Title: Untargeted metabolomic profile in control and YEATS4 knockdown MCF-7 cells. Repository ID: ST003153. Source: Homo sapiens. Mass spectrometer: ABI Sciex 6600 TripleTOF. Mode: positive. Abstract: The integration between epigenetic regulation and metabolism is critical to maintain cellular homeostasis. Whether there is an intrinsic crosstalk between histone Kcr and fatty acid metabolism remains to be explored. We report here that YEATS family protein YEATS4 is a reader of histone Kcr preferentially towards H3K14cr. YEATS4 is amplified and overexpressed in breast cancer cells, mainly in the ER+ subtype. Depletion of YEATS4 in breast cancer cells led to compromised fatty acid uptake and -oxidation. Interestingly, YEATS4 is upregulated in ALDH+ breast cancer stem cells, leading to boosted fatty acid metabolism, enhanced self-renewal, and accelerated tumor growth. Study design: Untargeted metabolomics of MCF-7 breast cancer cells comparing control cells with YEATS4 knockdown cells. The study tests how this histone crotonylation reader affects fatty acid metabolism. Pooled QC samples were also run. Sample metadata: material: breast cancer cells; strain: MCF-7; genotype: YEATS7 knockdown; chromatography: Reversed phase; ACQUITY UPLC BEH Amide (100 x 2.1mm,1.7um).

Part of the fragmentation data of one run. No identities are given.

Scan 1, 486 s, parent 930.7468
ProductMz;int
187.0741;100.0
712.7168;95.2
712.3904;82.1
300.1293;76.8
84.0471;62.5
413.2140;50.0
114.0589;37.5
802.4781;37.5
70.0669;25.0
86.1017;25.0
102.0649;25.0
148.0651;25.0
184.0779;25.0
188.0769;25.0
215.1485;25.0
259.0974;25.0
272.1383;25.0
330.1512;25.0

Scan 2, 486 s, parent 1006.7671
ProductMz;int
1006.7640;100.0
969.9528;21.7
1003.3556;21.7
86.1043;14.4
93.1099;14.4
309.1608;14.4
332.1102;14.4
514.2701;14.4
668.3361;14.4
690.5272;14.4
888.8589;14.4
911.9512;14.4
912.4520;14.4
921.4740;14.4
930.6862;14.4
954.6160;14.4
959.9556;14.4
969.4364;14.4

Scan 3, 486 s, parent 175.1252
ProductMz;int
70.0680;100.0
60.0578;9.5

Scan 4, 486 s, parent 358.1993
ProductMz;int
184.0779;100.0
70.0680;61.1
60.0557;11.4
175.1248;9.6
127.0451;7.1
86.1004;5.2
116.0760;4.0
341.1035;4.0
125.0036;3.2
130.1015;3.2

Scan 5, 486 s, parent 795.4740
ProductMz;int
795.4747;100.0
184.0779;89.9
601.3530;66.5
86.0991;21.7
120.0784;21.7
148.0668;21.7
171.0829;21.7
175.0690;21.7
407.2564;21.7
519.7216;21.7
147.9386;10.8
187.0760;10.8
188.0749;10.8
201.1320;10.8
204.0866;10.8
214.2486;10.8
215.1134;10.8
227.8643;10.8

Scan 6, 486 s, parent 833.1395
ProductMz;int
70.0680;100.0
187.0779;100.0
300.1341;100.0
86.1004;80.0
102.0607;80.0
258.1188;80.0
148.0651;60.0
171.0829;60.0
330.1461;60.0
401.2181;60.0
413.2197;60.0
795.4589;60.0
44.0497;40.0
84.0484;40.0
101.0707;40.0
114.0574;40.0
120.0892;40.0
130.0518;40.0

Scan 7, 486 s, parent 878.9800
ProductMz;int
86.1004;100.0
187.0779;99.6
114.0574;81.7
300.1293;81.7
148.0634;65.4
413.2197;65.4
276.1382;49.0
401.2209;49.0
514.2605;49.0
70.0669;32.7
84.0459;32.7
102.0649;32.7
120.0861;32.7
171.0811;32.7
188.0826;32.7
215.1526;32.7
272.1383;32.7
301.1186;32.7

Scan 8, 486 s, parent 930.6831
ProductMz;int
413.2169;100.0
300.1414;83.3
86.0991;55.7
114.0559;55.7
187.0817;55.7
215.1464;44.6
514.2765;44.6
102.0550;33.4
148.0719;33.4
171.0811;33.4
347.1702;33.4
70.0669;22.3
120.0846;22.3
200.1029;22.3
228.1380;22.3
402.2434;22.3
414.2260;22.3
699.6382;22.3

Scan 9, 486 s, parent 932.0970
ProductMz;int
300.1293;100.0
514.2701;65.2
86.0965;59.3
187.0817;59.3
148.0685;47.5
70.0657;35.6
130.0518;35.6
259.0974;35.6
413.2226;35.6
72.0822;23.7
74.0631;23.7
84.0433;23.7
101.0707;23.7
102.0550;23.7
114.0604;23.7
159.0878;23.7
215.1485;23.7
243.1425;23.7

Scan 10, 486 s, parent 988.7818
ProductMz;int
187.0760;100.0
413.2255;87.6
300.1293;61.1
514.2701;61.1
956.5318;61.1
86.0978;45.8
171.0829;45.8
276.1288;45.8
70.0657;30.5
102.0593;30.5
114.0619;30.5
148.0651;30.5
272.1383;30.5
414.2116;30.5
515.2681;30.5
671.3405;30.5
747.3870;30.5
779.0592;30.5

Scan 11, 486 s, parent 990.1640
ProductMz;int
187.0760;100.0
300.1366;80.0
84.0471;60.0
86.0978;60.0
114.0619;60.0
347.1649;60.0
413.2283;60.0
514.2828;60.0
957.1970;60.0
957.5274;60.0
957.8666;60.0
102.0522;40.0
129.1048;40.0
148.0651;40.0
159.0789;40.0
276.1312;40.0
414.2317;40.0
445.9512;40.0

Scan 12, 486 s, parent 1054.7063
ProductMz;int
300.1220;100.0
413.2226;75.0
414.2317;75.0
514.2701;75.0
1045.9054;75.0
84.0446;50.0
102.0593;50.0
148.0668;50.0
187.0798;50.0
325.1120;50.0
496.2644;50.0
957.2056;50.0
957.5405;50.0
989.0460;50.0
989.1521;50.0
989.3731;50.0
1012.3547;50.0
1013.9830;50.0

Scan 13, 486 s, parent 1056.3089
ProductMz;int
1054.6410;100.0
514.2701;75.0
1053.3726;75.0
1053.5687;75.0
1054.7733;75.0
70.0669;50.0
86.0639;50.0
114.0574;50.0
148.0651;50.0
171.0829;50.0
300.1390;50.0
413.2026;50.0
907.4792;50.0
1038.9404;50.0
1045.9691;50.0
1046.8828;50.0
1052.4514;50.0
1053.1674;50.0

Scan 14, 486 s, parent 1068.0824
ProductMz;int
1068.0697;100.0
184.0836;33.3
1056.2938;33.3
395.7000;16.6
1054.8190;16.6
1055.0974;16.6
1055.9558;16.6
1056.0974;16.6
1057.0979;16.6
196.9801;8.3
226.1280;8.3
300.1390;8.3
373.4611;8.3
379.1890;8.3
413.2026;8.3
416.9506;8.3
472.2090;8.3
530.9374;8.3

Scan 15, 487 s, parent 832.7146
ProductMz;int
86.0977;100.0
84.0497;80.0
102.0549;80.0
148.0615;60.0
187.0797;60.0
300.1314;60.0
70.0703;40.0
120.0891;40.0
272.1334;40.0
362.3283;40.0
514.2823;40.0
52.0819;20.0
149.0704;20.0
159.1000;20.0
169.1032;20.0
171.0864;20.0
189.1324;20.0
197.2305;20.0

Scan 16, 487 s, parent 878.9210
ProductMz;int
86.0977;100.0
187.0816;70.5
70.0680;43.3
413.2194;42.7
300.1290;42.2
148.0615;31.7
514.2601;25.3
84.0432;19.0
102.0563;19.0
114.0633;19.0
215.1421;19.0
276.1286;19.0
832.7070;19.0
69.0728;12.7
72.0821;12.7
120.0891;12.7
159.0841;12.7
165.1065;12.7

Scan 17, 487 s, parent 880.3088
ProductMz;int
86.0977;100.0
187.0777;87.1
300.1363;79.7
148.0667;61.6
70.0668;35.1
114.0588;35.1
84.0432;26.3
120.0876;26.3
401.2206;26.3
413.2194;26.3
514.2823;26.3
44.0515;17.5
101.0734;17.5
102.0620;17.5
130.0501;17.5
149.0670;17.5
184.0835;17.5
186.0948;17.5

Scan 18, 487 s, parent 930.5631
ProductMz;int
300.1314;100.0
187.0777;91.5
86.1003;74.8
114.0588;59.8
148.0667;59.8
413.2251;59.8
171.0846;44.8
347.1620;44.8
514.2760;44.8
778.7212;44.8
70.0656;29.9
74.0607;29.9
84.0445;29.9
101.0790;29.9
102.0606;29.9
120.0845;29.9
142.8901;29.9
184.0777;29.9

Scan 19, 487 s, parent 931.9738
ProductMz;int
300.1290;100.0
86.0990;83.6
114.0558;83.6
187.0816;83.6
401.2121;66.9
413.2165;66.9
84.0458;50.2
102.0563;50.2
120.0829;50.2
148.0667;50.2
514.2696;50.2
70.0703;33.5
87.0588;33.5
171.0827;33.5
186.0910;33.5
215.1483;33.5
241.0911;33.5
272.1380;33.5

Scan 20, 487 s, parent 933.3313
ProductMz;int
300.1241;100.0
413.2279;46.7
86.1016;37.3
148.0649;37.3
101.0748;28.0
187.0758;28.0
200.1146;28.0
514.2696;28.0
72.0809;18.7
84.0484;18.7
102.0577;18.7
104.0580;18.7
114.0663;18.7
159.0841;18.7
171.0864;18.7
183.1541;18.7
259.0995;18.7
272.1426;18.7

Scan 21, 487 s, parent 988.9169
ProductMz;int
956.5396;100.0
187.0797;75.6
86.0977;67.3
102.0592;67.3
300.1339;67.3
413.2336;67.3
72.0869;40.4
148.0649;40.4
514.2632;40.4
808.4362;40.4
913.4745;40.4
70.0691;26.9
114.0573;26.9
120.0829;26.9
171.0864;26.9
218.1560;26.9
244.1031;26.9
272.1357;26.9

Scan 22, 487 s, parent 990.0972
ProductMz;int
957.1874;100.0
300.1339;75.7
957.5396;37.9
84.0432;27.9
86.1029;27.9
102.0592;27.9
987.7328;27.9
114.0603;20.9
148.0598;20.9
187.0835;20.9
244.1009;20.9
272.1357;20.9
357.1572;20.9
413.2251;20.9
514.2823;20.9
746.3762;20.9
987.8433;20.9
120.0845;14.0

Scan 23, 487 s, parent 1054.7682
ProductMz;int
187.0739;100.0
300.1290;100.0
413.2165;75.0
86.0638;50.0
104.0551;50.0
114.0588;50.0
120.0829;50.0
171.0791;50.0
514.2823;50.0
515.2740;50.0
889.9478;50.0
969.5274;50.0
988.1392;50.0
989.0319;50.0
989.2307;50.0
989.9823;50.0
990.2698;50.0
991.5925;50.0

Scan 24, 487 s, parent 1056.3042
ProductMz;int
413.2136;100.0
1053.6954;100.0
187.0777;66.6
215.1421;66.6
298.7890;66.6
300.1266;66.6
470.2409;66.6
514.2728;66.6
970.4816;66.6
1052.4323;66.6
1053.3716;66.6
1053.5632;66.6
1054.1562;66.6
1054.4437;66.6
1054.7085;66.6
237.1857;33.3
248.7314;33.3
262.0896;33.3

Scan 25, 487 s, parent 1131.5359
ProductMz;int
1131.5217;100.0
274.1541;9.7
1055.1011;7.3
1056.2289;7.3
70.0691;4.9
169.0996;4.9
184.1616;4.9
300.1339;4.9
413.2136;4.9
514.2632;4.9
918.8088;4.9
953.9117;4.9
1053.0706;4.9
1054.8363;4.9
1054.9641;4.9
1055.7037;4.9
1056.3658;4.9
1056.5304;4.9

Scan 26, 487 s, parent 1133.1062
ProductMz;int
1131.3940;100.0
1131.5359;50.3
274.1471;12.3
1127.8704;12.3
1129.7307;12.3
1130.2362;12.3
1130.5386;12.3
1131.1105;12.3
185.0572;6.1
187.0777;6.1
204.0884;6.1
230.1226;6.1
300.1387;6.1
413.2194;6.1
468.1860;6.1
476.5398;6.1
477.7401;6.1
523.0456;6.1

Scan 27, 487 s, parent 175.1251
ProductMz;int
70.0680;100.0
60.0567;6.8

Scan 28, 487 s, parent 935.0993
ProductMz;int
70.0668;100.0
60.0600;6.6
72.0809;4.0
104.0565;4.0
116.0698;4.0
130.1046;4.0
244.1031;4.0
319.2091;4.0

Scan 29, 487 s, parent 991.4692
ProductMz;int
70.0656;100.0
470.2317;100.0
514.2696;100.0
86.0977;66.7
102.0563;66.7
104.0594;66.7
114.0603;66.7
120.0829;66.7
187.0758;66.7
215.1606;66.7
229.0919;66.7
230.1034;66.7
244.1009;66.7
300.1314;66.7
319.2066;66.7
347.1672;66.7
357.1731;66.7
413.2251;66.7

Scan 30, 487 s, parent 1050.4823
ProductMz;int
319.2141;100.0
470.2378;100.0
86.1003;75.0
218.1560;75.0
450.2585;75.0
709.3584;75.0
991.6500;75.0
70.0633;50.0
147.1156;50.0
244.1053;50.0
471.2440;50.0
537.2279;50.0
955.5184;50.0
956.4962;50.0
972.1197;50.0
972.3388;50.0
989.5667;50.0
990.2786;50.0

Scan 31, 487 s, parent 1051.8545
ProductMz;int
72.0821;100.0
319.2016;100.0
1003.1899;100.0
1049.5391;100.0
55.0542;66.7
86.1003;66.7
87.0562;66.7
120.0799;66.7
136.0804;66.7
244.1053;66.7
330.1509;66.7
357.1545;66.7
402.1641;66.7
409.1954;66.7
450.2585;66.7
473.1741;66.7
572.2910;66.7
709.3658;66.7

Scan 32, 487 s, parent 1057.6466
ProductMz;int
86.1003;100.0
184.0873;100.0
244.0987;100.0
300.1339;100.0
319.2041;100.0
755.9285;100.0
1047.8142;100.0
1050.7278;100.0
1051.8533;100.0
1054.2247;100.0
1055.4800;100.0
243.1007;50.0
401.1614;50.0
407.0745;50.0
413.2165;50.0
458.2018;50.0
470.2592;50.0
472.2452;50.0

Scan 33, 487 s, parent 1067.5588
ProductMz;int
1057.5950;100.0
1057.9789;100.0
1067.5726;100.0
184.0835;50.0
1054.7130;50.0
1056.6582;50.0
1057.3481;50.0
1057.7275;50.0
1058.2623;50.0
243.7694;25.0
319.1966;25.0
322.8856;25.0
326.7304;25.0
390.0866;25.0
471.0580;25.0
556.1014;25.0
569.2759;25.0
585.1992;25.0

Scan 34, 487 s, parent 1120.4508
ProductMz;int
1057.5905;100.0
86.0977;66.7
319.2041;66.7
488.2318;66.7
965.5101;66.7
1023.0284;66.7
1055.6534;66.7
1056.1741;66.7
1056.3658;66.7
1057.4852;66.7
1067.1456;66.7
1101.1793;66.7
1104.2828;66.7
1113.7930;66.7
1115.5103;66.7
320.2168;33.3
321.2109;33.3
325.1041;33.3

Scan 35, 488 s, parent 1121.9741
ProductMz;int
1119.3156;100.0
470.2469;75.0
1022.6959;75.0
1119.4565;75.0
1120.4584;75.0
120.0814;50.0
173.0608;50.0
244.1097;50.0
450.2585;50.0
581.2960;50.0
607.8248;50.0
635.1721;50.0
809.4675;50.0
955.4576;50.0
956.5439;50.0
969.3130;50.0
972.1153;50.0
972.3475;50.0

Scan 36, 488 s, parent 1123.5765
ProductMz;int
1123.5747;100.0
86.0990;16.8
1119.4519;16.8
1120.6606;16.8
1121.7853;16.8
1121.9783;16.8
61.0091;11.2
72.0869;11.2
184.0796;11.2
244.1097;11.2
246.1207;11.2
344.9581;11.2
357.1572;11.2
442.2488;11.2
451.2462;11.2
475.8865;11.2
559.7761;11.2
635.1614;11.2

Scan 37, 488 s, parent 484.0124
ProductMz;int
351.2566;100.0
84.0832;39.7
369.2714;39.7
112.0551;31.7
58.0663;23.8
178.0963;15.9
206.0589;15.9
211.0271;15.9
368.2891;15.9
411.2366;15.9
418.0130;15.9

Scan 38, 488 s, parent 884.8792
ProductMz;int
484.2965;100.0
86.1004;19.7
72.0822;11.4
102.0578;11.4
244.1011;11.4
120.0892;5.7
133.0661;5.7
173.0628;5.7
184.0855;5.7
229.1262;5.7
300.1268;5.7
319.2119;5.7
357.1442;5.7
358.1382;5.7
369.2579;5.7
473.1685;5.7
613.1902;5.7
787.0464;5.7

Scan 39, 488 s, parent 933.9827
ProductMz;int
72.0822;100.0
86.0991;100.0
120.0800;60.0
450.2470;60.0
470.2444;60.0
885.0502;60.0
84.0510;40.0
87.0550;40.0
101.0721;40.0
102.0593;40.0
104.0552;40.0
136.0805;40.0
159.0807;40.0
170.0459;40.0
187.0760;40.0
228.1402;40.0
229.0921;40.0
244.1033;40.0

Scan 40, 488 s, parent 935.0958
ProductMz;int
86.0978;100.0
120.0846;100.0
450.2590;100.0
70.0657;66.7
84.0536;66.7
147.1158;66.7
187.0837;66.7
244.1077;66.7
357.1548;66.7
358.1542;66.7
458.2594;66.7
470.2505;66.7
510.2686;66.7
528.2692;66.7
581.3101;66.7
639.2631;66.7
711.3743;66.7
916.8851;66.7

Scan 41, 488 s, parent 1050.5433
ProductMz;int
319.2094;100.0
470.2535;100.0
72.0822;75.0
244.1033;75.0
357.1575;75.0
709.3591;75.0
1038.3652;75.0
1048.0791;75.0
86.0978;50.0
184.0798;50.0
218.1645;50.0
358.1435;50.0
450.2411;50.0
451.2675;50.0
473.1776;50.0
581.3135;50.0
808.4091;50.0
898.4924;50.0

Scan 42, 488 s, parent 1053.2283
ProductMz;int
1053.2357;100.0
120.0861;75.4
319.2144;75.4
808.4290;75.4
1050.5511;75.4
72.0810;50.3
86.1082;50.3
102.0564;50.3
147.1209;50.3
274.1544;50.3
357.1575;50.3
373.2113;50.3
470.2535;50.3
502.9774;50.3
709.3553;50.3
710.3738;50.3
956.5145;50.3
972.5325;50.3

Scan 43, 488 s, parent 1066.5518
ProductMz;int
1053.6326;100.0
184.0817;66.7
319.2170;66.7
357.1469;66.7
661.1364;66.7
964.0093;66.7
1022.7013;66.7
1050.7651;66.7
1052.0001;66.7
1053.1765;66.7
1053.3179;66.7
1053.4821;66.7
197.8351;33.3
291.8411;33.3
400.8072;33.3
420.1190;33.3
450.0443;33.3
466.8069;33.3

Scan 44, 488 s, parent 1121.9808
ProductMz;int
319.2170;100.0
1119.5940;100.0
184.0741;66.7
470.2596;66.7
581.3135;66.7
740.5523;66.7
966.9264;66.7
994.5342;66.7
1052.0411;66.7
1053.1810;66.7
1053.3635;66.7
1060.7701;66.7
1061.3654;66.7
382.7111;33.3
405.1207;33.3
417.0740;33.3
422.1522;33.3
644.2937;33.3

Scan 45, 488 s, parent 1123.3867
ProductMz;int
1120.7040;100.0
72.0822;75.0
319.2094;75.0
320.2246;50.0
1098.8312;50.0
1111.9233;50.0
1120.3606;50.0
1120.5770;50.0
1120.8405;50.0
1120.9863;50.0
1121.4333;50.0
1121.7911;50.0
244.0923;25.0
277.1176;25.0
312.1754;25.0
424.8737;25.0
450.2620;25.0
1052.0411;25.0

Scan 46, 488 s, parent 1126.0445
ProductMz;int
1123.3262;100.0
1123.7831;60.0
126.9913;40.0
184.0760;40.0
1123.4438;40.0
1123.6465;40.0
193.9425;20.0
244.0967;20.0
319.2044;20.0
338.1587;20.0
411.9238;20.0
433.8340;20.0
467.7730;20.0
591.4139;20.0
807.2108;20.0
827.6381;20.0
828.2407;20.0
851.9841;20.0

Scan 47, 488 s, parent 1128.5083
ProductMz;int
1125.9042;100.0
1122.0641;75.0
184.0798;50.0
1061.7866;50.0
1123.2507;50.0
1123.3827;50.0
1123.4863;50.0
1123.7831;50.0
1123.9622;50.0
1124.8905;50.0
1125.2488;50.0
1126.1163;50.0
1126.2531;50.0
1126.4418;50.0
229.0921;25.0
240.7619;25.0
247.2555;25.0
264.9255;25.0

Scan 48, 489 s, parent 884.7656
ProductMz;int
86.0978;100.0
72.0822;91.2
244.1011;48.9
84.0472;47.4
709.3740;45.2
229.0943;33.6
120.0831;31.4
470.2505;29.9
87.0550;25.5
357.1575;25.5
581.3101;25.5
70.0669;20.4
102.0536;20.4
104.0509;20.4
136.0740;20.4
319.2069;20.4
55.0564;15.3
88.0452;15.3

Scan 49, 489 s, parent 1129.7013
ProductMz;int
184.0798;100.0
1120.7181;100.0
1123.4438;100.0
1126.8663;100.0
81.8902;66.7
159.1463;66.7
204.9991;66.7
306.6996;66.7
405.4574;66.7
420.4618;66.7
457.6549;66.7
682.4374;66.7
747.3063;66.7
861.7504;66.7
889.4582;66.7
914.5334;66.7
947.3697;66.7
979.4740;66.7

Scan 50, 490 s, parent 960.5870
ProductMz;int
960.5865;100.0
204.0945;1.6
957.6313;1.6
127.9019;1.0
194.0618;1.0
203.9861;1.0
233.1278;1.0
239.8272;1.0
300.8624;1.0
322.0706;1.0
327.0812;1.0
362.3552;1.0
419.7299;1.0
441.7024;1.0
453.4104;1.0
505.8968;1.0
507.4659;1.0
537.7918;1.0

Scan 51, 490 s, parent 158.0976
ProductMz;int
70.0656;100.0
84.0819;60.5
83.0631;57.5
72.0833;50.0
110.0733;44.5
112.0937;29.0
93.0447;14.0
58.0652;10.5
67.0589;10.5
71.0502;10.5
82.0581;10.5
95.0632;10.5
98.0989;10.5
98.9778;10.5
41.9642;7.0
44.0497;7.0
54.9844;7.0
56.0494;7.0

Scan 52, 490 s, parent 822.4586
ProductMz;int
822.4666;100.0
70.0668;2.4
803.4295;2.3
129.1031;2.1
804.4456;1.7
805.4624;1.7
72.0857;1.3
84.0819;1.3
774.4331;1.3
819.9334;1.3
116.8813;0.8
130.1095;0.8
131.1551;0.8
147.9009;0.8
188.0055;0.8
214.9299;0.8
226.1321;0.8
227.0735;0.8

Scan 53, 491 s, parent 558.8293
ProductMz;int
84.0819;100.0
129.1046;42.1
86.0964;36.0
102.0577;21.9
70.0656;21.3
216.1037;21.3
457.2817;21.3
106.0530;17.1
554.5613;17.1
60.0447;12.8
187.1546;12.8
554.3132;12.8
554.8228;12.8
558.8355;12.8
87.1060;8.5
136.0738;8.5
171.1158;8.5
188.1075;8.5

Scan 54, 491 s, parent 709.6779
ProductMz;int
106.0530;100.0
655.7733;95.4
655.9748;81.6
655.5717;64.6
707.3909;48.4
661.3779;45.7
707.5330;43.3
661.5731;38.6
656.1800;34.0
707.2451;32.0
661.1719;25.7
60.0447;25.4
635.3527;23.7
129.1062;21.9
658.1687;18.3
635.5440;17.3
638.7579;17.2
657.9704;16.9

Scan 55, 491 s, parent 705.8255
ProductMz;int
86.0990;100.0
705.8331;90.3
102.0563;38.2
129.1094;38.2
569.2927;38.2
592.3330;38.2
56.0493;25.4
104.0608;25.4
114.0588;25.4
226.1299;25.4
229.0770;25.4
242.0588;25.4
244.1909;25.4
587.2885;25.4
622.4255;25.4
642.1794;25.4
703.3970;25.4
703.9189;25.4

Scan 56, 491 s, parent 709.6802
ProductMz;int
106.0530;100.0
655.7805;73.2
655.5789;42.7
655.9676;42.7
661.1719;39.0
707.5330;37.7
707.3984;34.2
661.3779;33.0
60.0458;27.5
656.1764;26.3
707.2451;25.0
661.5658;24.5
635.3562;23.6
706.1094;21.6
638.7544;19.7
84.0445;19.0
102.0592;17.1
657.9704;16.4

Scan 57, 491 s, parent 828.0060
ProductMz;int
810.6194;100.0
810.7795;76.0
825.2819;74.9
825.1164;74.6
825.4555;65.6
810.4434;54.3
824.9549;46.7
810.9476;35.4
826.4733;34.9
773.6781;33.6
745.6622;32.5
825.5686;30.8
773.9244;28.8
825.7301;23.7
825.9037;22.8
774.1785;19.3
106.0515;18.4
655.9712;18.0

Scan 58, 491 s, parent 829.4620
ProductMz;int
827.9527;100.0
827.7910;25.0
129.1078;9.5
84.0832;6.7
70.0621;4.0
102.0577;4.0
619.3194;4.0
810.4634;4.0

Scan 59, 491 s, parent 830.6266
ProductMz;int
830.6279;100.0
84.0844;25.6
86.0990;25.6
223.0696;25.6
240.1058;25.6
245.8849;25.6
480.2961;25.6
643.8758;25.6
661.1682;25.6
673.1362;25.6
699.7565;25.6
787.6451;25.6
814.1204;25.6
825.9563;25.6
827.9446;25.6
828.1387;25.6
828.7900;25.6
828.9680;25.6

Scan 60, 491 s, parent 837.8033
ProductMz;int
837.7962;100.0
830.7899;16.5
830.9600;16.5
830.4618;12.4
830.6238;12.4
129.1062;8.3
333.9359;8.3
355.2077;8.3
831.1262;8.3
831.4584;8.3
834.2448;8.3
834.6223;8.3
835.2761;8.3
159.1018;4.1
171.0791;4.1
179.0294;4.1
184.0720;4.1
190.1272;4.1

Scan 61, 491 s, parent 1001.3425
ProductMz;int
1001.3391;100.0
838.1176;9.5
837.7881;7.2
184.0796;4.8
613.1827;4.8
771.8575;4.8
831.9529;4.8
837.9467;4.8
838.2926;4.8
997.9354;4.8
237.0948;2.4
261.0099;2.4
271.3063;2.4
273.1614;2.4
278.7057;2.4
310.3255;2.4
326.7177;2.4
368.3049;2.4

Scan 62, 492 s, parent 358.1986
ProductMz;int
184.0836;100.0
175.1229;7.4
86.0991;5.6
98.9876;5.6
127.0451;5.6
60.0829;3.7
109.0290;3.7
125.0036;3.7

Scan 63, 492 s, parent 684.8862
ProductMz;int
655.5757;100.0
184.0759;76.7
655.9680;76.7
655.7809;61.3
656.3892;61.3
86.0964;46.0
120.0846;46.0
148.0650;46.0
70.0692;30.7
175.1248;30.7
341.0204;30.7
351.1854;30.7
402.2320;30.7
543.2910;30.7
633.1729;30.7
635.1476;30.7
635.5444;30.7
638.5630;30.7

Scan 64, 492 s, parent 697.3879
ProductMz;int
655.5721;100.0
655.7809;100.0
635.3460;75.0
655.9644;75.0
70.0680;50.0
72.0833;50.0
84.0484;50.0
86.1069;50.0
129.1031;50.0
615.1927;50.0
656.1840;50.0
685.0574;50.0
685.2192;50.0
242.9562;25.0
293.0355;25.0
328.1496;25.0
329.1611;25.0
367.2082;25.0

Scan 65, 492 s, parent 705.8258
ProductMz;int
86.0991;100.0
104.0552;46.1
106.0530;27.6
635.3602;27.6
655.7953;27.6
705.8223;27.6
69.0693;18.4
102.0607;18.4
129.1047;18.4
226.1322;18.4
472.2333;18.4
488.7633;18.4
500.2357;18.4
569.2897;18.4
587.3161;18.4
652.1725;18.4
655.5793;18.4
655.9788;18.4

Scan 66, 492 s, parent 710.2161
ProductMz;int
106.0530;100.0
655.9788;86.5
656.1696;49.2
656.3748;39.9
655.7773;37.2
707.5334;31.9
661.3747;29.6
129.1063;26.6
661.7759;25.8
707.6717;22.5
661.5698;22.4
84.0845;21.0
658.1691;19.5
635.7534;18.2
60.0459;17.2
707.3839;16.3
102.0550;16.0
217.0863;14.5

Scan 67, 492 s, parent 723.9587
ProductMz;int
656.1804;100.0
106.0516;46.4
84.0445;33.7
655.5721;27.0
655.9752;27.0
661.5771;27.0
707.5222;27.0
88.0398;20.2
655.7665;20.2
656.3784;20.2
661.3710;20.2
661.7759;20.2
707.6942;20.2
707.8213;20.2
710.1151;20.2
56.0515;13.5
60.0469;13.5
86.0964;13.5

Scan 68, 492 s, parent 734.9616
ProductMz;int
106.0530;100.0
637.1468;24.3
655.7773;24.3
636.8063;16.2
652.1725;16.2
655.9968;16.2
656.1840;16.2
661.1759;16.2
661.5771;16.2
661.7723;16.2
707.5446;16.2
709.8193;16.2
129.1095;8.1
217.0967;8.1
232.0562;8.1
235.1062;8.1
258.1323;8.1
295.3544;8.1

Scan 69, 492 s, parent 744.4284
ProductMz;int
744.4275;100.0
508.0296;33.0
604.0509;33.0
70.0668;24.8
622.0579;24.8
709.9653;24.8
101.0735;16.5
129.1079;16.5
136.0674;16.5
185.9991;16.5
655.5721;16.5
655.7701;16.5
661.3819;16.5
694.9583;16.5
707.3914;16.5
707.6680;16.5
709.8118;16.5
217.0905;8.3

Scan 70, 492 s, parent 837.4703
ProductMz;int
837.4714;100.0
744.4428;51.2
136.0805;34.2
604.0370;34.2
709.7444;34.2
744.7688;34.2
86.0977;17.1
141.0766;17.1
221.8477;17.1
236.0661;17.1
253.2133;17.1
280.3436;17.1
428.7439;17.1
457.4864;17.1
468.4600;17.1
508.0043;17.1
510.3859;17.1
528.2076;17.1

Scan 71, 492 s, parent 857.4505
ProductMz;int
828.1271;100.0
828.2849;94.7
827.9614;83.2
828.4669;48.9
837.4592;13.8
827.7794;10.4
828.6287;10.4
837.9391;10.4
62.0110;6.9
538.9365;6.9
810.4479;6.9
822.2532;6.9
822.4507;6.9
833.4499;6.9
835.5366;6.9
837.3006;6.9
837.7886;6.9
838.1223;6.9

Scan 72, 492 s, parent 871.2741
ProductMz;int
828.2849;100.0
828.1191;89.0
828.4548;24.6
827.9573;14.7
828.7986;14.7
72.0833;9.8
204.0926;9.8
810.9642;9.8
827.7875;9.8
828.6530;9.8
831.7791;9.8
831.9453;9.8
837.9473;9.8
838.4600;9.8
194.8065;4.9
222.1053;4.9
241.7463;4.9
243.2367;4.9

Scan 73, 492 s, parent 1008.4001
ProductMz;int
487.1769;100.0
325.1245;74.7
649.2508;72.4
828.4629;54.9
811.3244;36.5
828.1231;29.2
505.2017;21.9
828.6409;21.9
973.3564;21.9
86.1017;14.6
287.1591;14.6
512.4008;14.6
650.4187;14.6
805.8854;14.6
827.9614;14.6
828.2971;14.6
829.3044;14.6
838.6349;14.6

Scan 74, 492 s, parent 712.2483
ProductMz;int
106.0516;100.0
84.0497;40.0
619.3373;40.0
638.9395;40.0
655.3923;40.0
658.7678;40.0
658.9806;40.0
107.0467;20.0
120.0876;20.0
180.8412;20.0
199.0763;20.0
214.9052;20.0
216.0977;20.0
223.0509;20.0
257.1668;20.0
280.0802;20.0
292.1556;20.0
319.8650;20.0
